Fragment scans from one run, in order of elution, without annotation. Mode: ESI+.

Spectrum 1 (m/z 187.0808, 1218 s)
m=181.902 i=16; m=180.902 i=10; m=164.925 i=15; m=160.925 i=15; m=149.947 i=13; m=142.939 i=16; m=133.996 i=18; m=124.964 i=10;
m=106.961 i=16; m=105.095 i=6; m=104.854 i=11; m=103.958 i=47; m=102.091 i=23; m=100.961 i=100

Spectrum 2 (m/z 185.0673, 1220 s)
m=176.876 i=8; m=174.880 i=11; m=142.936 i=18; m=133.047 i=8; m=130.162 i=15; m=124.931 i=28; m=122.942 i=18; m=120.956 i=72;
m=118.060 i=19; m=104.955 i=63; m=102.952 i=57; m=102.008 i=45; m=101.952 i=27; m=100.957 i=100

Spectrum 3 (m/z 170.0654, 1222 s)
m=156.076 i=30; m=129.964 i=25; m=104.943 i=32; m=103.070 i=7; m=102.953 i=100

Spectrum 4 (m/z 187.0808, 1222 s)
m=160.925 i=15; m=157.086 i=36; m=144.923 i=23; m=142.924 i=53; m=142.857 i=11; m=141.022 i=63; m=122.971 i=58; m=120.969 i=22;
m=103.995 i=7; m=103.957 i=40; m=102.018 i=23; m=101.963 i=7; m=101.019 i=50; m=100.959 i=100

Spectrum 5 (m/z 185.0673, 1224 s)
m=174.050 i=7; m=162.927 i=23; m=157.078 i=6; m=142.931 i=26; m=140.966 i=10; m=140.936 i=25; m=129.016 i=11; m=123.976 i=30;
m=118.086 i=7; m=102.952 i=70; m=102.089 i=13; m=101.964 i=100; m=100.954 i=37

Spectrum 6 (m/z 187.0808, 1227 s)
m=165.935 i=14; m=145.907 i=8; m=144.933 i=24; m=143.936 i=10; m=142.930 i=13; m=128.960 i=8; m=126.945 i=14; m=124.973 i=11;
m=116.969 i=12; m=105.904 i=16; m=104.958 i=20; m=102.943 i=7; m=101.959 i=38; m=100.957 i=100

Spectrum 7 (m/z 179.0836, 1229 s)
m=160.917 i=13; m=152.059 i=4; m=138.909 i=7; m=130.961 i=7; m=121.086 i=5; m=115.050 i=27; m=105.029 i=10; m=104.014 i=14;
m=103.013 i=24; m=102.953 i=13; m=102.018 i=25; m=101.958 i=4; m=101.017 i=100; m=100.931 i=9

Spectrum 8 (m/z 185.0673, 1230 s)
m=137.155 i=10; m=126.931 i=16; m=124.946 i=7; m=120.954 i=22; m=107.102 i=6; m=106.992 i=13; m=106.900 i=6; m=105.953 i=27;
m=104.925 i=48; m=104.076 i=9; m=104.040 i=28; m=103.954 i=65; m=100.956 i=100

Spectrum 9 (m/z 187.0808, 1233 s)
m=144.924 i=15; m=133.914 i=15; m=132.898 i=9; m=126.935 i=41; m=114.968 i=13; m=109.011 i=23; m=107.933 i=15; m=107.131 i=6;
m=104.921 i=28; m=103.957 i=6; m=102.947 i=27; m=101.967 i=9; m=101.021 i=43; m=100.955 i=100

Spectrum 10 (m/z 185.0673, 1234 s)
m=174.858 i=5; m=169.906 i=6; m=151.808 i=5; m=132.960 i=18; m=129.977 i=23; m=123.928 i=18; m=120.954 i=41; m=112.960 i=9;
m=109.965 i=10; m=107.074 i=24; m=106.899 i=13; m=102.947 i=21; m=100.959 i=100

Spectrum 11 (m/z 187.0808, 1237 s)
m=163.866 i=5; m=156.069 i=21; m=145.009 i=8; m=144.933 i=12; m=143.079 i=5; m=142.935 i=98; m=125.956 i=35; m=118.982 i=39;
m=110.937 i=27; m=104.951 i=17; m=103.947 i=13; m=102.956 i=20; m=101.954 i=29; m=100.960 i=100

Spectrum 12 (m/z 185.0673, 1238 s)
m=161.991 i=20; m=150.911 i=26; m=144.924 i=53; m=138.960 i=12; m=128.933 i=20; m=120.952 i=100; m=105.070 i=37; m=104.938 i=61;
m=104.006 i=49; m=103.925 i=31; m=102.943 i=50; m=101.081 i=8; m=101.017 i=75; m=100.955 i=89

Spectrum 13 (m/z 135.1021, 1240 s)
m=119.903 i=6; m=107.952 i=22; m=106.064 i=100; m=101.019 i=60; m=100.942 i=11

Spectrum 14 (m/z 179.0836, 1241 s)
m=154.882 i=2; m=142.938 i=4; m=138.108 i=12; m=134.915 i=2; m=129.973 i=6; m=127.047 i=5; m=116.999 i=3; m=103.016 i=30;
m=101.954 i=12; m=101.017 i=100; m=100.045 i=8

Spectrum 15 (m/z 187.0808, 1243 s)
m=164.931 i=71; m=161.921 i=39; m=152.944 i=18; m=152.826 i=30; m=129.967 i=24; m=126.924 i=28; m=122.063 i=26; m=117.060 i=20;
m=110.939 i=18; m=103.957 i=11; m=102.938 i=40; m=102.012 i=27; m=101.952 i=42; m=100.956 i=100

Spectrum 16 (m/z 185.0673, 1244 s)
m=176.049 i=6; m=169.830 i=16; m=141.935 i=13; m=130.958 i=39; m=120.952 i=12; m=108.955 i=24; m=104.949 i=26; m=103.955 i=21;
m=101.998 i=9; m=101.956 i=34; m=100.956 i=100

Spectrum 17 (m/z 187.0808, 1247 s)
m=178.939 i=47; m=171.885 i=19; m=162.928 i=12; m=144.927 i=47; m=143.085 i=12; m=142.929 i=15; m=131.920 i=22; m=126.943 i=26;
m=122.945 i=21; m=104.971 i=15; m=103.957 i=38; m=103.021 i=20; m=101.949 i=25; m=100.956 i=100

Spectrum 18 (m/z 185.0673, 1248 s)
m=182.036 i=11; m=130.967 i=21; m=129.051 i=94; m=128.965 i=45; m=124.967 i=44; m=121.986 i=10; m=121.049 i=78; m=112.969 i=62;
m=110.028 i=28; m=108.962 i=32; m=104.898 i=42; m=103.031 i=21; m=101.960 i=52; m=100.954 i=100

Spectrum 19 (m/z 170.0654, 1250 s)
m=156.075 i=17; m=143.922 i=5; m=132.903 i=47; m=129.055 i=100; m=128.966 i=20; m=126.043 i=20; m=110.095 i=7; m=103.043 i=6;
m=103.012 i=15; m=102.952 i=36

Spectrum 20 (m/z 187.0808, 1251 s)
m=180.918 i=41; m=170.959 i=11; m=170.921 i=56; m=144.939 i=11; m=142.938 i=45; m=140.944 i=78; m=134.956 i=15; m=128.954 i=35;
m=120.966 i=100; m=105.952 i=45; m=104.954 i=12; m=102.943 i=41; m=101.013 i=49; m=100.959 i=44

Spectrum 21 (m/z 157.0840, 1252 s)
m=146.113 i=7; m=139.837 i=20; m=120.951 i=100; m=115.049 i=19; m=101.958 i=14; m=101.021 i=48; m=100.971 i=7

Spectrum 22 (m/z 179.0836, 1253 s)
m=157.064 i=7; m=152.060 i=20; m=135.911 i=19; m=131.904 i=15; m=121.949 i=11; m=119.960 i=10; m=113.963 i=8; m=108.960 i=15;
m=108.083 i=10; m=104.012 i=10; m=103.015 i=55; m=102.959 i=29; m=102.011 i=15; m=101.017 i=100

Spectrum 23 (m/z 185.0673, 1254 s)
m=142.910 i=23; m=132.108 i=6; m=128.959 i=25; m=128.151 i=6; m=128.099 i=5; m=126.935 i=11; m=106.065 i=16; m=103.956 i=15;
m=102.943 i=54; m=101.139 i=12; m=100.958 i=100

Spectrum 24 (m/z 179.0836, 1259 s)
m=163.160 i=3; m=140.953 i=6; m=128.962 i=20; m=126.989 i=4; m=124.937 i=13; m=120.938 i=14; m=114.961 i=5; m=108.068 i=3;
m=106.063 i=7; m=105.137 i=5; m=103.014 i=72; m=102.018 i=3; m=101.020 i=100; m=100.965 i=17

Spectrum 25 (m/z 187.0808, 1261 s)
m=172.894 i=31; m=155.898 i=35; m=129.956 i=100; m=128.951 i=47; m=124.951 i=36; m=123.937 i=39; m=116.974 i=31; m=109.018 i=20;
m=103.049 i=39; m=102.959 i=24; m=102.094 i=41; m=101.960 i=27; m=101.024 i=26; m=100.960 i=85

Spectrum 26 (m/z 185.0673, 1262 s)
m=143.925 i=19; m=142.931 i=25; m=140.956 i=25; m=125.929 i=26; m=122.948 i=22; m=120.948 i=15; m=111.938 i=17; m=110.951 i=23;
m=105.908 i=11; m=104.932 i=18; m=103.949 i=26; m=102.961 i=29; m=101.966 i=16; m=100.955 i=100

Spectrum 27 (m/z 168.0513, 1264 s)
m=150.077 i=34; m=142.936 i=100; m=140.074 i=12; m=124.952 i=25; m=112.973 i=14; m=105.037 i=27; m=102.953 i=63; m=102.014 i=39;
m=101.880 i=11; m=100.957 i=55

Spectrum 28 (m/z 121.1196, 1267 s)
m=107.078 i=9; m=106.062 i=100; m=103.018 i=6; m=102.946 i=27

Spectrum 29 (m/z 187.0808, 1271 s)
m=179.927 i=21; m=162.135 i=9; m=144.952 i=23; m=142.999 i=25; m=142.938 i=8; m=132.076 i=19; m=120.964 i=71; m=117.021 i=31;
m=116.969 i=10; m=106.966 i=49; m=103.955 i=35; m=101.980 i=21; m=101.955 i=14; m=100.959 i=100

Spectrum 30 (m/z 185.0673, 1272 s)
m=166.924 i=17; m=164.922 i=13; m=144.918 i=42; m=128.058 i=40; m=120.917 i=18; m=118.918 i=32; m=113.010 i=41; m=107.966 i=51;
m=105.041 i=19; m=102.991 i=36; m=102.954 i=16; m=101.966 i=22; m=101.027 i=10; m=100.957 i=100

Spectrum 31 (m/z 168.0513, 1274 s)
m=132.979 i=7; m=108.963 i=35; m=102.944 i=100

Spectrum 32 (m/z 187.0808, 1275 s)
m=164.924 i=37; m=128.999 i=52; m=128.962 i=17; m=127.922 i=20; m=124.975 i=10; m=124.952 i=16; m=110.957 i=19; m=109.064 i=12;
m=108.965 i=18; m=106.967 i=34; m=105.947 i=11; m=104.968 i=24; m=101.978 i=43; m=100.956 i=100

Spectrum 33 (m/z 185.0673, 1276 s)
m=156.952 i=14; m=156.075 i=11; m=144.925 i=16; m=142.936 i=53; m=141.934 i=24; m=132.929 i=15; m=128.985 i=69; m=128.059 i=23;
m=122.951 i=11; m=120.952 i=27; m=106.964 i=16; m=102.957 i=41; m=102.890 i=24; m=100.957 i=100

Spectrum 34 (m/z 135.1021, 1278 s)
m=115.974 i=59; m=108.083 i=100; m=105.068 i=19; m=104.950 i=43; m=102.964 i=28; m=101.016 i=20

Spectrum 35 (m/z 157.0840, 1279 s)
m=148.677 i=9; m=147.689 i=16; m=135.311 i=10; m=134.914 i=65; m=134.321 i=11; m=132.767 i=9; m=125.276 i=9; m=120.954 i=100;
m=116.499 i=9

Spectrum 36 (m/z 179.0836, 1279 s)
m=157.873 i=4; m=144.929 i=2; m=136.031 i=3; m=124.955 i=6; m=124.079 i=14; m=123.932 i=7; m=120.951 i=9; m=110.946 i=15;
m=104.972 i=4; m=104.019 i=4; m=103.013 i=36; m=102.940 i=8; m=101.104 i=2; m=101.017 i=100

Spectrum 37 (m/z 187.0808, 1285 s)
m=163.096 i=7; m=162.921 i=8; m=159.044 i=15; m=143.925 i=11; m=142.924 i=27; m=130.959 i=25; m=126.938 i=27; m=124.956 i=9;
m=122.963 i=11; m=105.954 i=24; m=104.943 i=12; m=102.954 i=31; m=101.957 i=31; m=100.956 i=100

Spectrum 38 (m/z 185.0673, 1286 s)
m=167.881 i=14; m=144.925 i=60; m=142.930 i=23; m=134.959 i=49; m=132.963 i=34; m=130.954 i=30; m=124.949 i=42; m=120.950 i=100;
m=114.957 i=25; m=104.950 i=43; m=104.128 i=19; m=103.960 i=28; m=102.948 i=63; m=100.953 i=72

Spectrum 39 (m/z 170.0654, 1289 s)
m=161.975 i=10; m=161.911 i=70; m=141.017 i=9; m=139.875 i=19; m=131.911 i=10; m=130.957 i=63; m=122.068 i=12; m=120.970 i=73;
m=102.956 i=51; m=101.025 i=100; m=100.949 i=98

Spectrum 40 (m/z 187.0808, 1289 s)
m=179.929 i=11; m=174.083 i=9; m=164.063 i=7; m=160.927 i=18; m=133.076 i=12; m=132.016 i=7; m=128.950 i=19; m=120.022 i=11;
m=117.013 i=13; m=110.957 i=77; m=106.055 i=9; m=103.957 i=74; m=101.019 i=26; m=100.956 i=100

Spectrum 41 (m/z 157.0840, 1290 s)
m=155.111 i=7; m=143.074 i=19; m=129.112 i=8; m=122.946 i=41; m=108.862 i=8; m=102.944 i=54; m=100.952 i=52; m=100.926 i=100

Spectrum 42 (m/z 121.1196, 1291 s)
m=106.067 i=100; m=102.940 i=69

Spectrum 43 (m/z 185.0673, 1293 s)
m=166.860 i=10; m=152.016 i=17; m=145.919 i=23; m=143.116 i=7; m=141.940 i=21; m=128.958 i=22; m=120.947 i=48; m=114.981 i=12;
m=111.082 i=19; m=109.933 i=20; m=103.053 i=26; m=102.940 i=59; m=101.966 i=19; m=100.958 i=100

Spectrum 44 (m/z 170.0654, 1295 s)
m=166.929 i=19; m=130.965 i=58; m=130.021 i=12; m=120.969 i=20; m=120.041 i=9; m=112.975 i=18; m=104.959 i=74; m=102.949 i=100;
m=100.929 i=16

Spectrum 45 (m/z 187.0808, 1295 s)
m=176.874 i=12; m=145.936 i=54; m=144.939 i=14; m=130.961 i=21; m=124.945 i=15; m=122.960 i=41; m=104.967 i=15; m=103.964 i=18;
m=102.962 i=91; m=102.087 i=28; m=101.957 i=33; m=101.090 i=12; m=101.011 i=42; m=100.964 i=100

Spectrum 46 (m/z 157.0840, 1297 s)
m=148.088 i=8; m=134.908 i=12; m=132.009 i=24; m=128.060 i=100; m=120.955 i=45; m=104.951 i=23; m=102.038 i=11; m=101.974 i=60;
m=100.958 i=66

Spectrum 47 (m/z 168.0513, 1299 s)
m=142.815 i=20; m=139.876 i=9; m=130.103 i=12; m=122.950 i=88; m=106.085 i=10; m=106.039 i=21; m=105.026 i=9; m=104.953 i=100;
m=103.937 i=11; m=102.947 i=32

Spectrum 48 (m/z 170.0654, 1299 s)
m=164.913 i=24; m=138.049 i=8; m=131.967 i=18; m=129.934 i=10; m=120.950 i=27; m=112.953 i=55; m=102.978 i=8; m=102.954 i=40;
m=100.966 i=100

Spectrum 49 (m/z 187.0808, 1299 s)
m=160.923 i=41; m=157.983 i=9; m=157.136 i=8; m=157.083 i=43; m=130.962 i=54; m=125.885 i=14; m=116.968 i=44; m=112.964 i=44;
m=107.915 i=14; m=104.954 i=51; m=102.951 i=66; m=101.023 i=34; m=100.957 i=100

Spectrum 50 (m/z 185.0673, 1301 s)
m=160.920 i=25; m=158.918 i=10; m=144.955 i=7; m=144.920 i=19; m=142.936 i=11; m=129.976 i=13; m=122.965 i=20; m=116.066 i=7;
m=111.059 i=5; m=103.953 i=32; m=101.003 i=5; m=100.955 i=100

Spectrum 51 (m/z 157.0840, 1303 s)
m=148.189 i=13; m=132.951 i=100; m=120.955 i=40; m=108.924 i=26; m=100.958 i=31

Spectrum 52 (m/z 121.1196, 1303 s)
m=107.068 i=100; m=106.061 i=7

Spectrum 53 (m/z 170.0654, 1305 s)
m=166.917 i=92; m=161.034 i=9; m=130.163 i=8; m=130.063 i=29; m=130.032 i=8; m=129.966 i=100; m=128.959 i=55; m=112.957 i=56;
m=107.964 i=77; m=102.951 i=89; m=102.115 i=10

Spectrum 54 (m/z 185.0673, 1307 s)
m=156.897 i=13; m=153.175 i=9; m=144.941 i=52; m=142.922 i=37; m=140.944 i=29; m=132.948 i=20; m=129.969 i=34; m=124.024 i=12;
m=123.986 i=31; m=122.946 i=74; m=112.099 i=32; m=111.975 i=10; m=101.963 i=11; m=100.957 i=100

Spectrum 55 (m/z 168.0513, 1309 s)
m=155.922 i=13; m=123.935 i=56; m=114.885 i=13; m=107.089 i=10; m=107.002 i=10; m=102.994 i=10; m=102.947 i=100

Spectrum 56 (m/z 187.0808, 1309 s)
m=145.930 i=26; m=144.934 i=25; m=142.918 i=67; m=140.934 i=80; m=130.955 i=83; m=126.927 i=41; m=120.960 i=47; m=116.976 i=100;
m=110.977 i=99; m=110.922 i=30; m=104.960 i=24; m=102.951 i=82; m=101.953 i=33; m=100.955 i=56

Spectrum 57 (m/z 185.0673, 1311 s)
m=164.925 i=16; m=135.039 i=19; m=131.988 i=8; m=131.963 i=19; m=128.962 i=25; m=128.059 i=45; m=126.944 i=25; m=125.934 i=11;
m=124.968 i=64; m=122.968 i=8; m=118.930 i=41; m=101.965 i=34; m=101.022 i=22; m=100.958 i=100

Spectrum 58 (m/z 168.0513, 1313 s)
m=161.916 i=27; m=130.902 i=15; m=128.063 i=17; m=115.007 i=11; m=114.879 i=11; m=112.959 i=100; m=106.889 i=24; m=104.940 i=16

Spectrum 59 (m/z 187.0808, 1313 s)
m=164.916 i=9; m=132.965 i=7; m=132.904 i=9; m=126.983 i=23; m=124.962 i=64; m=121.084 i=18; m=108.970 i=10; m=108.079 i=18;
m=106.960 i=14; m=105.926 i=13; m=103.958 i=41; m=102.091 i=8; m=101.030 i=11; m=100.956 i=100

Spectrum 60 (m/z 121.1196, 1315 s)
m=107.067 i=20; m=106.062 i=100; m=102.952 i=15

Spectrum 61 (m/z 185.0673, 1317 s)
m=158.888 i=14; m=155.957 i=36; m=144.919 i=20; m=143.927 i=21; m=133.993 i=20; m=127.051 i=42; m=124.960 i=24; m=121.087 i=29;
m=120.939 i=27; m=112.964 i=17; m=104.932 i=50; m=103.945 i=24; m=102.955 i=100; m=100.955 i=87

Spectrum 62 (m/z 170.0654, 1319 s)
m=162.923 i=38; m=130.959 i=100; m=121.956 i=10; m=116.988 i=9; m=116.964 i=9; m=114.956 i=30; m=113.957 i=29; m=112.962 i=35;
m=101.967 i=12; m=100.967 i=54

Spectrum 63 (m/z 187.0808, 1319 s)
m=150.075 i=10; m=120.949 i=37; m=119.960 i=20; m=114.010 i=6; m=104.942 i=80; m=103.984 i=13; m=103.950 i=6; m=103.051 i=12;
m=102.951 i=49; m=102.035 i=17; m=101.957 i=57; m=101.080 i=6; m=101.025 i=51; m=100.957 i=100

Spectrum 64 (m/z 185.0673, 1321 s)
m=155.074 i=8; m=148.161 i=4; m=145.962 i=29; m=128.961 i=15; m=123.938 i=6; m=119.957 i=9; m=107.028 i=13; m=103.052 i=49;
m=103.014 i=4; m=102.960 i=26; m=101.970 i=5; m=100.962 i=100

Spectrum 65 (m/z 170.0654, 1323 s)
m=165.923 i=12; m=117.054 i=48; m=108.960 i=94; m=103.944 i=100; m=100.963 i=77; m=100.087 i=20

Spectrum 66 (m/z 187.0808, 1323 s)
m=169.967 i=13; m=162.164 i=17; m=135.840 i=8; m=129.071 i=22; m=128.964 i=23; m=126.941 i=19; m=122.956 i=91; m=108.970 i=40;
m=105.016 i=9; m=104.955 i=65; m=103.952 i=100; m=102.952 i=98; m=101.957 i=57; m=100.948 i=25

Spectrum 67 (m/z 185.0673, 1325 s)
m=157.071 i=14; m=128.963 i=12; m=124.954 i=34; m=120.955 i=19; m=114.966 i=11; m=104.943 i=32; m=104.083 i=4; m=102.952 i=26;
m=102.125 i=5; m=101.971 i=28; m=101.029 i=6; m=100.957 i=100

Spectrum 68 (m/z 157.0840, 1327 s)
m=153.852 i=12; m=144.099 i=11; m=132.962 i=13; m=123.899 i=23; m=115.052 i=100; m=114.151 i=11; m=109.903 i=13; m=105.952 i=16;
m=102.090 i=14

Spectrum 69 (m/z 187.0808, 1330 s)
m=173.950 i=37; m=162.911 i=29; m=160.918 i=29; m=145.843 i=8; m=135.045 i=21; m=129.962 i=36; m=124.940 i=14; m=118.919 i=18;
m=108.110 i=10; m=106.073 i=20; m=103.957 i=28; m=102.958 i=24; m=101.954 i=58; m=100.958 i=100

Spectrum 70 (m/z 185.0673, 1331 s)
m=174.878 i=18; m=152.973 i=9; m=144.969 i=40; m=142.930 i=22; m=140.930 i=38; m=130.960 i=31; m=129.144 i=7; m=126.938 i=13;
m=121.011 i=31; m=120.951 i=23; m=119.038 i=21; m=104.976 i=16; m=102.954 i=62; m=100.954 i=100

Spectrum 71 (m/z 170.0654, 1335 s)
m=164.958 i=4; m=161.187 i=4; m=143.133 i=4; m=136.961 i=5; m=136.012 i=4; m=131.963 i=15; m=120.935 i=25; m=111.082 i=4;
m=111.045 i=18; m=110.958 i=8; m=103.083 i=7; m=102.999 i=9; m=102.957 i=100

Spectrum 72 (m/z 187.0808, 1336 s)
m=181.911 i=8; m=174.972 i=4; m=159.075 i=4; m=146.946 i=4; m=144.956 i=17; m=132.920 i=4; m=116.968 i=15; m=110.938 i=18;
m=105.953 i=14; m=105.017 i=11; m=103.950 i=19; m=103.000 i=18; m=101.952 i=9; m=100.960 i=100

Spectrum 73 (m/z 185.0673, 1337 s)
m=144.914 i=13; m=134.915 i=14; m=132.901 i=23; m=124.949 i=24; m=122.947 i=20; m=120.948 i=40; m=116.971 i=28; m=116.939 i=11;
m=105.969 i=20; m=104.906 i=12; m=103.955 i=60; m=102.956 i=36; m=101.949 i=34; m=100.957 i=100

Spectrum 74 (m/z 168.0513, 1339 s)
m=159.129 i=6; m=138.156 i=9; m=132.952 i=7; m=118.940 i=8; m=115.048 i=19; m=109.042 i=6; m=108.963 i=15; m=103.965 i=27;
m=102.956 i=100; m=101.956 i=39; m=100.950 i=28

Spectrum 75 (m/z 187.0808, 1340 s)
m=168.150 i=5; m=160.926 i=8; m=144.970 i=4; m=144.928 i=8; m=128.962 i=31; m=126.938 i=76; m=125.969 i=8; m=104.952 i=16;
m=103.956 i=42; m=102.954 i=28; m=102.027 i=20; m=100.956 i=100

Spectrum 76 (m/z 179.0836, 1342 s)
m=164.077 i=9; m=162.925 i=10; m=151.907 i=8; m=130.955 i=12; m=127.062 i=12; m=111.006 i=25; m=110.926 i=22; m=106.963 i=12;
m=104.026 i=7; m=103.010 i=38; m=102.956 i=11; m=102.018 i=11; m=101.018 i=100; m=100.932 i=15

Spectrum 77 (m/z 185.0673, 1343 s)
m=167.936 i=7; m=164.926 i=22; m=145.937 i=10; m=144.923 i=7; m=142.929 i=23; m=133.086 i=11; m=130.953 i=12; m=126.941 i=17;
m=105.125 i=4; m=102.994 i=20; m=102.093 i=15; m=101.966 i=14; m=100.955 i=100; m=100.075 i=16

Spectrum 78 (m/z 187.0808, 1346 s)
m=130.952 i=50; m=126.942 i=11; m=126.002 i=38; m=124.963 i=38; m=123.972 i=12; m=122.957 i=24; m=119.974 i=12; m=108.949 i=18;
m=105.953 i=14; m=103.113 i=6; m=103.052 i=23; m=100.964 i=100

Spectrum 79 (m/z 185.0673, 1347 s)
m=144.931 i=20; m=128.957 i=35; m=127.961 i=17; m=120.954 i=15; m=118.062 i=18; m=116.110 i=15; m=113.945 i=30; m=112.968 i=25;
m=106.959 i=15; m=104.968 i=28; m=102.956 i=41; m=101.958 i=98; m=101.030 i=14; m=100.957 i=100

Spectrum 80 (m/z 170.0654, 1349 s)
m=155.176 i=17; m=147.827 i=7; m=145.167 i=9; m=125.109 i=8; m=124.973 i=100; m=121.999 i=7; m=121.008 i=8; m=117.056 i=17;
m=115.094 i=36; m=101.986 i=7; m=100.956 i=48

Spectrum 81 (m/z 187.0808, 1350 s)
m=150.168 i=6; m=142.936 i=15; m=140.907 i=25; m=136.914 i=10; m=135.091 i=8; m=130.897 i=21; m=129.017 i=5; m=128.960 i=100;
m=126.925 i=19; m=122.934 i=52; m=120.950 i=18; m=112.910 i=5; m=108.962 i=12; m=100.966 i=10

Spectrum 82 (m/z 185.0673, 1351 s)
m=164.026 i=6; m=157.944 i=6; m=132.971 i=17; m=132.913 i=21; m=130.965 i=44; m=130.107 i=7; m=128.138 i=14; m=126.939 i=6;
m=124.969 i=31; m=104.970 i=15; m=103.957 i=50; m=102.967 i=18; m=102.063 i=6; m=100.958 i=100

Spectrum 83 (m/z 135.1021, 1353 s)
m=128.237 i=7; m=122.092 i=8; m=116.796 i=7; m=108.051 i=100; m=102.455 i=7; m=101.422 i=7; m=101.023 i=20

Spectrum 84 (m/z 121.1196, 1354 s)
m=107.075 i=99; m=106.126 i=12; m=106.062 i=100; m=101.119 i=16

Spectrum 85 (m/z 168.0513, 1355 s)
m=154.036 i=11; m=153.072 i=11; m=144.921 i=28; m=128.061 i=70; m=124.932 i=14; m=113.119 i=17; m=112.006 i=46; m=104.952 i=40;
m=102.954 i=100

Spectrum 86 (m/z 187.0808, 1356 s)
m=144.082 i=76; m=139.070 i=42; m=128.962 i=26; m=122.925 i=25; m=120.963 i=37; m=111.015 i=50; m=107.912 i=34; m=105.951 i=39;
m=104.945 i=28; m=103.956 i=68; m=103.074 i=20; m=102.083 i=44; m=101.017 i=19; m=100.958 i=100

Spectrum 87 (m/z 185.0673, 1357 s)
m=180.898 i=38; m=144.937 i=67; m=142.941 i=40; m=141.145 i=20; m=134.960 i=38; m=124.961 i=43; m=113.972 i=59; m=104.949 i=54;
m=103.934 i=100; m=103.102 i=16; m=103.061 i=13; m=102.934 i=56; m=101.099 i=15; m=100.949 i=77

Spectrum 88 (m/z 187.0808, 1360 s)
m=176.876 i=28; m=162.929 i=38; m=158.880 i=32; m=144.927 i=12; m=122.960 i=10; m=122.929 i=21; m=121.013 i=18; m=120.964 i=21;
m=117.068 i=24; m=104.970 i=38; m=104.031 i=9; m=103.960 i=53; m=101.980 i=11; m=100.961 i=100

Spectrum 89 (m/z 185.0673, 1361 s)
m=143.023 i=9; m=142.934 i=16; m=133.960 i=9; m=126.948 i=13; m=124.967 i=20; m=120.956 i=66; m=116.848 i=15; m=106.039 i=27;
m=104.962 i=25; m=103.021 i=9; m=102.951 i=16; m=102.930 i=11; m=102.091 i=10; m=100.953 i=100

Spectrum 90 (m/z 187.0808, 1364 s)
m=171.084 i=33; m=170.938 i=11; m=157.941 i=9; m=132.957 i=11; m=131.904 i=20; m=130.957 i=13; m=122.961 i=53; m=120.959 i=55;
m=119.956 i=24; m=113.962 i=26; m=104.922 i=24; m=103.955 i=35; m=102.956 i=82; m=100.957 i=100

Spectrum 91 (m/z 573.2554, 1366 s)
m=573.253 i=100; m=502.234 i=4; m=501.229 i=15; m=425.869 i=2; m=369.099 i=3; m=359.898 i=3; m=351.862 i=2; m=344.148 i=7;
m=343.138 i=26; m=342.868 i=2; m=271.108 i=4; m=180.074 i=2; m=129.037 i=2; m=110.027 i=3

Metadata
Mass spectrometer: 6530 QTOF/MS
Run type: blank
Title: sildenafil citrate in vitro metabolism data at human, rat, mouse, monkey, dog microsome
